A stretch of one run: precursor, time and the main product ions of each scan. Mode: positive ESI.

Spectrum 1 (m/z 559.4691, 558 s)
masses: [559.4629,557.4836,557.4470,216.9251,158.9684,226.9468,542.4644,557.5771,515.4539,503.3991,373.2179,556.4133,218.9200,557.2825]
heights: [100,35,24,8,8,6,6,6,5,5,5,5,4,4]

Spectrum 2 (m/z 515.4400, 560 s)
masses: [515.4399,513.4116,473.3728,499.4640,513.4989,256.2729,513.3152,246.1827,512.4440,467.3406,512.3914]
heights: [100,11,7,6,6,5,5,4,4,4,4]

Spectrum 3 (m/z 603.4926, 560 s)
masses: [601.4801,603.4874,503.3973,601.4115,349.2061,600.5152,501.4362,600.4395,209.1144,535.4396,417.3261,535.4182,195.0638,307.1992]
heights: [100,96,31,21,18,18,14,14,13,12,11,10,10,10]

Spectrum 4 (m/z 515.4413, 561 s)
masses: [515.4429,513.3948,512.5077,512.3951,226.9559,484.4277,486.4051,211.0742,429.3188,202.8971,499.4102]
heights: [100,15,10,9,6,6,5,5,5,5,5]

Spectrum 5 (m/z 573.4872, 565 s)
masses: [573.4905,571.4769,571.4083,135.0054,543.4935,226.9461,184.8899,570.4346,391.3178,291.2078,530.3871,157.0006,221.1179,505.3357]
heights: [100,49,13,10,9,7,7,7,6,6,6,5,5,5]

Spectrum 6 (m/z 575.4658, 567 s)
masses: [573.4820,573.3442,275.2420,135.0010,573.2916,257.2260,573.5745,572.5065,274.2516,487.4233,194.1614,287.0039,119.0884,509.2594]
heights: [100,11,11,10,7,7,7,7,6,6,5,5,5,5]

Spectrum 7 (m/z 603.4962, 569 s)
masses: [603.4893,601.5056,601.4579,601.5798,153.0524,181.0919,601.3800,135.0061,600.4920,487.3959,503.4058,600.5505,489.3972,535.4225]
heights: [100,60,41,14,13,12,12,12,10,10,10,9,8,7]

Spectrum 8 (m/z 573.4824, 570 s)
masses: [573.4874,571.4786,571.4141,570.5969,200.9480,158.9615,571.3530,555.4520,270.9569,135.0049,503.4066,459.3779,267.1117,217.0699]
heights: [100,31,12,10,9,9,7,6,6,6,6,5,5,5]

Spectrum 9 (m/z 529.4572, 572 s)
masses: [529.4564,158.9656,527.3925,226.9521,200.9563,527.4371,459.9645,526.4044,485.3921,527.5107]
heights: [100,31,24,20,16,12,7,6,6,5]

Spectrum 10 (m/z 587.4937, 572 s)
masses: [587.4954,585.4774,585.4097,585.3644,521.4476,585.5837,237.1543,584.4473,511.3766,289.9230,584.5505,521.2848,201.0734,526.4036]
heights: [100,43,17,11,10,9,8,8,7,7,7,6,6,6]

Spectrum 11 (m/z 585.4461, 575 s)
masses: [585.4465,583.4494,583.5005,529.3898,530.3687,583.3973,158.9681,582.4936,531.4136,566.5694,244.9557,583.5935,172.9773,176.0597]
heights: [100,12,12,9,7,6,5,4,4,4,3,3,3,3]

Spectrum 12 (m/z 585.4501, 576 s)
masses: [585.4519,583.4848,529.3827,530.3906,583.6224,526.4479,333.1484,567.5652,176.0644,216.9261,451.2116,455.3274,501.3853,243.9393]
heights: [100,16,9,6,6,6,4,4,4,4,4,4,4,3]

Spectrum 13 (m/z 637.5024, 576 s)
masses: [637.5035,226.9528,158.9680,635.5072,162.0474,634.5471,209.1164,153.0564,634.5155,533.4444,362.9265,241.1052,407.3100,634.4503]
heights: [100,48,24,15,9,8,7,6,6,6,6,5,5,5]

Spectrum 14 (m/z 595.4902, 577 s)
masses: [595.4927,593.3766,592.4686,527.4142,252.8681,593.5049,226.9621,216.9289,158.9598,340.3476,142.9372,125.0966,200.9454,176.0538]
heights: [100,17,15,13,10,10,10,8,7,6,6,6,6,6]

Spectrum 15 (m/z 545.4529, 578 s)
masses: [545.4540,543.4653,135.0018,304.2443,542.5580,227.1939,176.0347,304.1962,503.3882,203.0853,265.1283,543.5717,343.2209,473.4097]
heights: [100,55,9,9,9,6,6,6,5,5,5,5,5,5]

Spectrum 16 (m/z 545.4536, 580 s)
masses: [545.4525,543.4708,216.9218,135.0019,200.9529,543.3655,257.2635,266.2015,226.9391,542.5573,171.0437,336.2182,389.3456,167.0744]
heights: [100,40,12,11,7,6,6,6,5,5,5,5,5,5]

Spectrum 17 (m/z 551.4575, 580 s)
masses: [551.4627,298.3468,549.4739,509.3816,507.3612,548.4646,252.2645,299.3512,470.3930]
heights: [100,8,7,6,3,3,3,3,3]

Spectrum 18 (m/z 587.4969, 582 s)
masses: [587.5032,585.4737,585.5112,216.9242,137.0451,333.2257,584.4599,244.9683,527.4145,221.1144,544.4895,237.1394,554.4615,568.4512]
heights: [100,33,19,14,7,6,6,6,6,6,5,5,4,4]

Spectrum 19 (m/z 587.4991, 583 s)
masses: [587.5064,585.4879,585.5283,585.4519,585.4095,584.5397,158.9618,473.4071,557.4384,123.1191,109.0316,251.1626,585.3149,255.0692]
heights: [100,30,23,22,14,10,8,7,6,6,6,6,6,5]

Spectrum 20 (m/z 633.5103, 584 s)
masses: [563.4617,631.5200,226.9519,564.4634,158.9674,633.5019,209.1172,531.4482,517.4416,630.5004,565.4529,431.3913,375.2814,564.4040]
heights: [100,62,61,43,41,38,20,19,15,15,15,13,13,12]

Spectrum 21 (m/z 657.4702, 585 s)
masses: [589.4795,590.4813,654.5303,655.5422,655.4742,587.4979,654.4507,226.9491,329.2471,591.4973,589.3620,654.6388,557.5008,301.1056]
heights: [100,30,20,20,8,6,5,5,5,5,5,4,4,4]

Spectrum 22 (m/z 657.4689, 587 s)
masses: [589.4672,590.4789,654.4888,655.5388,589.3928,655.4876,591.4973,158.9640,226.9509,135.0004,589.3232,314.9745,216.9177,519.4626]
heights: [100,58,14,12,12,10,8,8,7,7,7,7,6,6]

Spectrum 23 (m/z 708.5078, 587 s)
masses: [495.2632,551.3245,607.3915,663.4541,552.3305,496.2614,639.5118,439.1953,608.3927,664.4628,607.2898,705.5326,706.5490,495.1206]
heights: [100,86,71,51,28,25,23,23,21,21,13,11,11,10]

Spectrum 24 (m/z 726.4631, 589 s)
masses: [685.4324,686.4357,687.4370,688.4403,589.4747]
heights: [100,47,11,2,1]

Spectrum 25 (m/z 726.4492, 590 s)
masses: [685.4321,686.4365,687.4424,589.4789,726.4554,590.4886,688.4518,703.4479,687.3182]
heights: [100,46,11,6,3,2,2,2,1]

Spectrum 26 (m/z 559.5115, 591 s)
masses: [559.5110,557.4788,226.9462,216.9200,304.2427,158.9610,557.5720,262.1512,557.4052,262.1803,213.0057,556.4839,226.9215,337.2292]
heights: [100,15,11,9,8,8,5,4,4,4,4,3,3,3]

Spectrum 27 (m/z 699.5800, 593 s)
masses: [699.5702,226.9527,158.9681,563.4446,697.5721,697.5197,696.6600,577.4792,200.9524,631.5050,362.9446,564.4838,190.9651,417.3177]
heights: [100,57,19,17,14,12,8,6,6,5,5,5,5,5]

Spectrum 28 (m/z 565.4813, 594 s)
masses: [565.4774,226.9538,158.9647,282.2764,563.4829,264.2593,563.4090,311.2859,179.1522,135.0062,159.9656,227.9657,284.2871,562.4744]
heights: [100,56,41,9,6,6,6,4,4,4,4,3,3,3]

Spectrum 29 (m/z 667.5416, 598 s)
masses: [667.5439,226.9545,603.4923,158.9597,226.9269,665.5069,601.4927,603.4446,200.9485,209.1202,497.2622,665.5864,443.2876,153.0482]
heights: [100,14,11,8,6,4,4,4,4,3,3,3,3,3]

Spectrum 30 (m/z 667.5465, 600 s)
masses: [667.5460,665.5382,603.4895,226.9456,200.9531,665.4603,158.9640,496.2793,597.4721,135.1206,395.3411,171.0611,301.2006,120.9905]
heights: [100,39,19,13,12,10,8,7,7,7,6,5,5,5]

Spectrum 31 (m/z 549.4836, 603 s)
masses: [549.4805,547.4382,546.4610,298.3500,547.4772,433.3661,216.9175,547.3491]
heights: [100,29,23,18,17,14,12,12]

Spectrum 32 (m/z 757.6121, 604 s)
masses: [757.6170,755.6414,226.9518,601.4777,623.4893,158.9634,691.5473,153.0574,195.0992,692.5079,755.5500,691.4972,672.5532,433.3796]
heights: [100,9,7,7,7,7,7,6,6,6,6,6,5,5]

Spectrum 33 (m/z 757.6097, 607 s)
masses: [757.6208,755.6174,226.9555,216.9101,619.4678,691.5182,755.5450,573.4603,689.5629,158.9686,184.0776,547.4484,755.7151,216.9642]
heights: [100,26,21,14,12,11,10,10,9,9,9,8,8,8]

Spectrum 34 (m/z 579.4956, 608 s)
masses: [579.4932,577.4769,375.0155,213.0647,172.9367,577.3887,298.3688,576.4780,539.4059,327.3620]
heights: [100,4,2,2,2,2,2,2,2,2]

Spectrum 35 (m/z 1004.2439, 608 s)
masses: [1004.2475,226.9517,430.0876,355.0598,361.0190,357.0630,299.0611,371.1083,301.0480,216.9224,356.0584,158.9675,375.0659,239.0915]
heights: [100,32,10,9,9,8,8,8,8,7,7,7,7,7]

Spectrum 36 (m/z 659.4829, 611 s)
masses: [591.4957,592.4899,657.5624,593.4833,226.9408,656.5851,657.6608,301.2119,592.3809,594.4335,209.1157,175.0365,447.3604,110.1057]
heights: [100,37,14,10,7,7,5,4,4,4,4,3,3,3]

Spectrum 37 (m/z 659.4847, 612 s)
masses: [591.4977,592.4976,657.5459,657.5795,593.5121,657.4790,158.9675,593.4728,301.1964,335.2599,167.0728,541.4640,630.5507,153.0545]
heights: [100,32,16,13,12,6,5,5,5,5,4,4,3,3]

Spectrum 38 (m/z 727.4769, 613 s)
masses: [591.5010,685.4366,592.4947,686.4365,685.3395,725.6159,591.3864,687.4333,725.5272,727.4741,724.5809,158.9698,593.4889,162.0527]
heights: [100,50,36,22,16,13,9,8,8,7,7,6,6,5]

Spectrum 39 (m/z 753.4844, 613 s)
masses: [617.5089,618.5140,617.4243,619.5237,158.9615,751.5986,751.5400,226.9511,617.3558,135.0002,689.1605,619.4507,749.6128,639.5022]
heights: [100,41,15,13,10,8,6,6,4,4,4,4,3,3]

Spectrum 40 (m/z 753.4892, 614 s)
masses: [617.5099,618.5181,619.5352,751.6104,619.4977,683.5360,158.9655,751.7060,684.2122,298.2076,735.6404,205.1617,619.4391,684.5204]
heights: [100,44,11,9,8,4,4,4,3,3,3,3,3,3]

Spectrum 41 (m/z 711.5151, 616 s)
masses: [643.5260,644.5365,644.4859,645.5322,200.9523,643.4135,645.4909,641.5394,708.5707,226.9533,573.4391,437.1846,709.5469,643.3404]
heights: [100,37,18,9,9,9,8,8,7,7,7,7,6,5]

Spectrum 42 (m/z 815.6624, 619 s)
masses: [815.6536,184.0728,813.6474,812.6604,715.5675,812.5920,813.5444,252.1815,163.0828,226.9340,591.5029,321.2210,687.5266,561.4520]
heights: [100,41,13,8,7,6,6,6,5,5,5,5,5,5]

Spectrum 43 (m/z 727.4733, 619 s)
masses: [591.4966,592.5003,685.4271,686.4376,724.5868,725.5939,313.2754,593.5114,226.9490,592.4396,158.9678,724.7040,727.4696,321.2083]
heights: [100,39,28,20,9,9,9,8,8,6,6,6,5,5]

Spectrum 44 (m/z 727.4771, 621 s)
masses: [591.4974,592.5052,685.4285,591.4151,725.5930,686.4554,686.4124,593.5107,725.6932,687.4551,335.2529,158.9727,724.6824,591.3520]
heights: [100,53,42,14,12,10,10,8,7,7,7,7,6,6]

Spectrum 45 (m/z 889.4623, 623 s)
masses: [226.9502,158.9667,294.9524,617.5004,887.7142,822.6339,419.3111,158.9247,405.2607,223.0882,209.0660,237.0822,591.4533,754.5038]
heights: [100,45,13,9,7,7,6,5,5,5,5,5,5,4]

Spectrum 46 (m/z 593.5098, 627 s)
masses: [593.5037,591.4967,325.2066,106.9595,226.9399,162.0405,117.9570,591.4306]
heights: [100,12,5,5,5,5,4,4]

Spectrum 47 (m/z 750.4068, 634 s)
masses: [709.3804,711.3842,710.3804,712.3763,709.2268,226.9509,713.3870,135.0027,710.2382,709.1516,617.5211,710.2736,617.4735,270.9799]
heights: [100,59,39,16,9,8,7,7,6,5,5,4,4,3]

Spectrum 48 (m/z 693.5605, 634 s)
masses: [693.5644,226.9546,216.9195,200.9460,147.1153,227.9581,691.5921,575.4915,225.1070,218.9212,321.1469,603.4886,658.5381,195.0985]
heights: [100,34,25,12,9,9,9,8,8,8,7,7,6,6]

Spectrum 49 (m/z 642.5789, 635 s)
masses: [642.5767,200.9536,577.5190,640.5521,217.0890,640.6573,117.9912,639.5718,639.5239,158.9492,584.5262,209.0834,235.1411,304.9915]
heights: [100,9,8,6,5,4,4,4,4,4,4,4,4,4]

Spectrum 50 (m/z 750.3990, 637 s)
masses: [709.3810,711.3748,710.3850,680.5983,712.3796,711.3223,681.5997,709.2847,226.9440,616.5660,617.5167,270.9797,618.5164,617.4610]
heights: [100,50,36,23,22,20,18,13,13,11,10,9,9,8]

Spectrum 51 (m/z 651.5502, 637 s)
masses: [651.5489,226.9538,649.5563,158.9492,176.0705,587.5522,648.5231,243.9475,587.4885,271.9925,244.9770,554.9329]
heights: [100,17,17,10,8,7,7,6,6,6,5,5]

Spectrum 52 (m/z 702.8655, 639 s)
masses: [226.9525,158.9656,362.9215,699.5638,632.5203,226.8976,700.5809,631.5209,294.9400,601.4767,601.5085,631.4780,335.1164,699.6410]
heights: [100,20,10,7,7,7,7,7,6,5,5,5,5,5]

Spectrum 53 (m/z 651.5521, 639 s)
masses: [651.5484,649.5298,226.9508,158.9653,583.4762,294.9410,243.9334,178.0473,134.9576,617.5318,107.9695]
heights: [100,30,23,12,7,6,6,6,6,6,5]

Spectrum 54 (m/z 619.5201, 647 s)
masses: [540.0058,558.0161,619.5283,616.5397,617.5331,539.9240,477.9860,455.9775,226.9474,475.9807,237.2430,349.9662,372.8981,175.9560]
heights: [100,66,53,52,49,39,39,33,31,27,23,20,19,17]

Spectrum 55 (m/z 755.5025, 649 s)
masses: [619.5319,620.5176,621.5296,619.4368,753.6088,619.4186,158.9627,146.9681,216.9142,753.5435,688.5292,673.4916,689.5557,237.1146]
heights: [100,43,16,14,11,10,9,8,8,7,7,7,7,6]

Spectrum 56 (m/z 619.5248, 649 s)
masses: [619.5234,539.9901,617.5081,558.0200,617.5687,280.9870,455.9927,616.5619,354.9351,393.9807,226.9550,236.2246,352.9566,616.4739]
heights: [100,63,56,48,47,40,39,34,26,26,23,23,22,22]

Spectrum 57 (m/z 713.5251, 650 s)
masses: [645.5438,646.5490,226.9514,711.6040,710.5891,645.4116,647.5256,647.5607,642.5503,709.5709,643.5510,710.6868,158.9661,642.6033]
heights: [100,39,14,12,10,10,9,8,8,7,7,6,5,5]

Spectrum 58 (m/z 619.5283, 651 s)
masses: [539.9974,617.5396,558.0258,477.9807,413.9660,415.9672,477.9312,140.9754,495.9896,327.9562,616.6054,373.9452,333.9351,254.2401]
heights: [100,58,50,49,30,24,21,20,20,19,17,17,17,17]

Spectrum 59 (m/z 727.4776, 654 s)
masses: [727.4792,685.4303,686.4442,725.6371,686.3922,226.9478,657.5727,641.5466,656.6022,659.4362,688.4420,195.0541,237.1091,655.5478]
heights: [100,59,13,9,9,8,8,7,7,6,6,6,5,5]

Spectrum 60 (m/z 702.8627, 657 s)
masses: [226.9506,158.9635,335.1780,699.6021,307.1722,496.9727,632.5447,362.9149,227.9538,296.8884,573.4761,223.1393,700.5452,228.9574]
heights: [100,18,15,6,4,4,3,3,3,3,3,3,3,3]

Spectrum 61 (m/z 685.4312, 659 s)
masses: [619.5237,685.4321,620.5284,226.9546,158.9650,619.3679,683.5744,621.5470,682.7037,349.1931,682.5419,443.3789,351.1736,683.4800]
heights: [100,54,37,11,9,9,8,7,7,7,6,5,5,5]

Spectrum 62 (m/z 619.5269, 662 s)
masses: [539.9969,617.5700,477.9976,619.5183,299.1327,226.9483,341.2978,558.0148,309.9541,457.9804,616.5058,204.9627,393.9696,616.5702]
heights: [100,69,62,61,47,37,36,34,34,31,30,28,27,27]

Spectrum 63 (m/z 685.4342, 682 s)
masses: [685.4306,226.9460,619.4865,683.6049,620.5218,280.9981,683.3727,613.5618,682.5388,246.0689,682.6332,619.5770,683.7426,184.0474]
heights: [100,16,16,15,9,8,7,7,6,6,6,5,5,5]

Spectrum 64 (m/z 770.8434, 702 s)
masses: [226.9508,158.9644,294.9395,362.9196,430.9104,162.0418,298.0178,228.9306,700.6108,286.9668,312.0230,701.6016,292.9475,703.5947]
heights: [100,24,12,6,6,4,4,4,4,3,3,3,2,2]

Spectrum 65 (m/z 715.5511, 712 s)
masses: [647.5545,648.5604,647.4773,649.5668,713.6145,227.9378,648.4558,611.5575,712.6239,226.9480,176.0634,209.0799,443.0250,158.9690]
heights: [100,39,20,13,10,7,6,6,6,5,5,5,5,4]

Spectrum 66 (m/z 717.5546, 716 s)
masses: [349.1990,226.9538,647.5610,717.5479,350.2014,715.6260,648.5619,714.6367,647.5034,243.9422,648.5039,158.9522,312.9896,349.1301]
heights: [100,40,33,32,23,17,16,16,12,11,10,10,8,6]

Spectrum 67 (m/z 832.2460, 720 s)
masses: [355.0699,239.0967,299.0634,167.0540,359.0316,356.0663,300.0609,226.9505,415.0378,225.0397,285.0058,360.0285,281.0484,240.0964]
heights: [100,67,58,43,36,36,27,23,23,21,18,18,17,16]

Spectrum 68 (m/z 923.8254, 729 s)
masses: [226.9504,243.9419,447.8993,379.9139,362.9196,244.9782,430.9131,216.9247,226.8899,294.9279,158.9646,854.4559,515.8878,431.9239]
heights: [100,30,25,19,19,13,11,11,10,9,9,9,8,7]

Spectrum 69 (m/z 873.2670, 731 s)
masses: [226.9512,362.9268,158.9659,430.9059,336.9282,200.9601,498.9117,243.9480,294.9334,544.2804,545.2646,396.9142,394.8901,146.9879]
heights: [100,20,18,15,14,10,9,9,7,7,6,5,4,4]

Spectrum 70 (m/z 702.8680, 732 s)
masses: [226.9526,158.9663,362.9284,430.9194,294.9398,227.9586,184.0746,158.9237,228.9573]
heights: [100,27,11,6,4,3,2,1,1]

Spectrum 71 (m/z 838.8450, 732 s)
masses: [226.9508,430.9134,362.9267,498.9040,294.9379,836.6653,835.6732,776.5975,837.2021,777.5989,566.8882,835.6346,158.9661,431.9157]
heights: [100,79,64,27,26,18,16,15,14,14,13,13,10,9]

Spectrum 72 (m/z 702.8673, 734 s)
masses: [226.9517,158.9658,362.9227,227.9545,430.9138,294.9379,498.9083,228.9603,159.9710,430.8531,184.0750]
heights: [100,23,12,5,5,3,2,2,1,1,1]

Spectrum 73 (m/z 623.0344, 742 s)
masses: [540.0073,623.0328,477.9863,558.0132,393.9687,475.9933,455.9855,331.9544,413.9814,541.0167,329.9598,353.9628,351.9621,289.9450]
heights: [100,77,41,37,27,23,19,15,13,11,8,8,8,8]

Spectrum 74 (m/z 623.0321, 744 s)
masses: [623.0330,540.0058,558.0114,477.9900,475.9920,455.9836,393.9713,331.9514,415.9695,413.9724,287.9492,351.9594,541.0162,289.9325]
heights: [100,96,42,41,26,25,25,19,19,13,12,11,11,9]

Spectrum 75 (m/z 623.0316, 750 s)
masses: [540.0057,623.0322,477.9915,558.0164,475.9943,393.9683,455.9857,413.9751,415.9720,331.9525,541.0049,351.9571,289.9453,457.9839]
heights: [100,92,42,31,25,22,21,13,13,12,11,8,8,7]

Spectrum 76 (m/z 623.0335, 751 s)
masses: [540.0048,623.0317,477.9881,558.0189,393.9704,475.9922,455.9878,541.0114,413.9768,415.9721,331.9494,289.9455,351.9630,457.9817]
heights: [100,91,39,35,32,23,18,14,13,12,11,10,10,8]

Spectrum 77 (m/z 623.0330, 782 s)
masses: [540.0062,623.0314,477.9894,558.0167,393.9710,475.9954,455.9861,415.9727,413.9773,541.0095,331.9529,351.9574,457.9847,289.9441]
heights: [100,97,42,37,26,24,24,16,16,11,11,9,8,6]

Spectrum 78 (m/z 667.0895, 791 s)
masses: [622.0322,623.0296,539.9959,621.8865,622.9574,327.0705,441.1273,558.0080]
heights: [100,17,11,10,6,6,5,5]

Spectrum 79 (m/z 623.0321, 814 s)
masses: [623.0317,540.0045,477.9890,558.0176,475.9927,393.9706,455.9835,413.9768,331.9533,541.0058,415.9752,351.9577,457.9841,289.9455]
heights: [100,98,46,36,28,26,20,16,14,14,13,10,8,8]

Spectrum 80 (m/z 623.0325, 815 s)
masses: [623.0327,540.0054,477.9905,558.0178,475.9944,393.9689,455.9872,413.9766,415.9710,351.9612,331.9528,541.0128,457.9807,289.9386]
heights: [100,98,42,36,28,24,22,16,14,14,13,13,9,7]

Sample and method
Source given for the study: animalia
Acquired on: maXis
Preparation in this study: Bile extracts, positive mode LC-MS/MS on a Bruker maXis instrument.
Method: positive mode LC-MS/MS, maXis
Material: bile
Dataset: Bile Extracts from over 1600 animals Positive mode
